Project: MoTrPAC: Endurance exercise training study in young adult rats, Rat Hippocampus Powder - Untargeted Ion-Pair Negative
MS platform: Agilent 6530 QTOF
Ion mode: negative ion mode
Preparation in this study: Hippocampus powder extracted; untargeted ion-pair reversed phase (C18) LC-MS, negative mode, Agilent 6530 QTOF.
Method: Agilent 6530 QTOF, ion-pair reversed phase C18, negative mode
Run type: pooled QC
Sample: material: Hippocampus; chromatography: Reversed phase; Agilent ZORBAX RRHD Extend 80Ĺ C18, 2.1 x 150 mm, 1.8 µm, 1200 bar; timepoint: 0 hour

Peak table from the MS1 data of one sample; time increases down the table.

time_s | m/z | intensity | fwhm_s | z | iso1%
145 | 676.234 | 2.5e3 | 8 | - | -
145 | 430.078 | 2.1e3 | 9 | - | -
145 | 665.303 | 2.0e3 | 7 | - | -
145 | 388.053 | 1.9e3 | 17 | - | -
145 | 487.088 | 1.8e3 | 8 | - | -
145 | 472.056 | 1.7e3 | 12 | - | -
145 | 753.328 | 1.5e3 | 5 | - | -
145 | 383.142 | 1.4e3 | 7 | - | -
145 | 681.143 | 1.3e3 | 5 | - | -
145 | 676.133 | 1.1e3 | 6 | - | -
146 | 288.076 | 2.4e3 | 13 | - | -
146 | 599.143 | 2.3e3 | 15 | - | -
146 | 478.142 | 2.0e3 | 10 | - | -
146 | 528.068 | 1.9e3 | 26 | - | -
146 | 132.924 | 1.9e3 | 14 | - | -
146 | 699.115 | 1.7e3 | 11 | - | -
146 | 631.220 | 1.6e3 | 8 | - | -
146 | 781.119 | 1.4e3 | 11 | - | -
146 | 634.070 | 1.4e3 | 10 | 1 | 64
146 | 554.128 | 1.4e3 | 8 | - | -
146 | 647.149 | 1.3e3 | 11 | - | -
146 | 643.173 | 1.3e3 | 8 | - | -
146 | 619.114 | 1.3e3 | 9 | - | -
146 | 588.151 | 1.1e3 | 7 | - | -
146 | 499.065 | 1.1e3 | 6 | - | -
146 | 637.090 | 1.0e3 | 5 | - | -
146 | 432.073 | 9.6e2 | 6 | - | -
147 | 370.080 | 3.5e3 | 12 | - | -
147 | 546.040 | 2.2e3 | 25 | - | -
147 | 512.080 | 1.8e3 | 9 | - | -
147 | 472.125 | 1.6e3 | 10 | - | -
147 | 199.852 | 1.4e3 | 12 | - | -
147 | 100.933 | 1.0e3 | 17 | - | -
147 | 390.054 | 9.9e2 | 12 | - | -
148 | 552.059 | 2.4e3 | 27 | - | -
148 | 572.099 | 1.3e3 | 9 | - | -
148 | 710.051 | 1.2e3 | 7 | - | -
148 | 646.020 | 9.6e2 | 7 | - | -
148 | 616.088 | 9.5e2 | 11 | - | -
149 | 359.003 | 3.6e3 | 14 | - | -
149 | 99.926 | 2.3e3 | 18 | - | -
149 | 982.019 | 1.6e3 | 21 | - | -
149 | 703.965 | 1.3e3 | 9 | - | -
149 | 610.066 | 1.3e3 | 9 | - | -
149 | 514.077 | 1.0e3 | 10 | - | -
149 | 407.067 | 1.0e3 | 7 | - | -
150 | 361.000 | 2.5e3 | 15 | - | -
150 | 325.065 | 2.2e3 | 15 | - | -
150 | 456.995 | 2.0e3 | 24 | - | -
150 | 441.007 | 1.7e3 | 10 | - | -
150 | 505.034 | 1.6e3 | 10 | - | -
150 | 516.988 | 1.2e3 | 8 | - | -
150 | 483.053 | 1.1e3 | 10 | - | -
151 | 523.007 | 1.0e3 | 8 | - | -
151 | 416.979 | 1.0e3 | 9 | - | -
152 | 401.051 | 2.0e3 | 13 | - | -
152 | 423.033 | 1.8e3 | 10 | - | -
152 | 652.924 | 9.9e2 | 13 | - | -
152 | 528.001 | 9.6e2 | 8 | - | -
153 | 463.012 | 2.8e3 | 22 | - | -
153 | 392.964 | 2.1e3 | 26 | - | -
153 | 374.992 | 2.1e3 | 16 | - | -
153 | 632.954 | 1.2e3 | 20 | - | -
153 | 814.934 | 1.1e3 | 10 | - | -
153 | 554.967 | 9.6e2 | 9 | - | -
154 | 234.976 | 2.1e3 | 13 | - | -
154 | 638.972 | 2.0e3 | 24 | - | -
154 | 422.997 | 1.5e3 | 17 | - | -
154 | 662.989 | 9.6e2 | 20 | - | -
155 | 216.854 | 3.3e3 | 31 | - | -
155 | 556.970 | 3.2e3 | 20 | - | -
155 | 574.947 | 2.2e3 | 23 | - | -
155 | 558.966 | 1.8e3 | 17 | - | -
155 | 498.985 | 1.7e3 | 28 | - | -
155 | 620.997 | 1.6e3 | 17 | - | -
155 | 658.944 | 1.4e3 | 17 | - | -
155 | 576.939 | 1.4e3 | 27 | - | -
155 | 634.953 | 1.2e3 | 8 | - | -
155 | 650.928 | 1.2e3 | 7 | - | -
155 | 642.960 | 1.1e3 | 7 | - | -
155 | 716.944 | 1.0e3 | 15 | - | -
155 | 734.922 | 9.9e2 | 6 | - | -
156 | 474.968 | 2.6e3 | 18 | - | -
156 | 538.997 | 2.4e3 | 16 | - | -
156 | 545.015 | 1.4e3 | 26 | - | -
156 | 616.928 | 1.3e3 | 9 | - | -
156 | 720.975 | 1.2e3 | 15 | - | -
156 | 596.962 | 1.0e3 | 8 | - | -
156 | 708.877 | 1.0e3 | 11 | - | -
156 | 654.944 | 1.0e3 | 8 | - | -
156 | 736.937 | 9.7e2 | 7 | 1 | 69
156 | 738.948 | 9.6e2 | 11 | - | -
157 | 217.004 | 3.7e3 | 21 | - | -
157 | 480.985 | 2.4e3 | 39 | 1 | 32
157 | 656.949 | 1.6e3 | 30 | - | -
157 | 504.998 | 1.6e3 | 12 | - | -
157 | 714.958 | 1.4e3 | 26 | - | -
157 | 687.911 | 1.3e3 | 11 | - | -
157 | 732.930 | 1.2e3 | 28 | - | -
157 | 492.946 | 1.1e3 | 17 | - | -
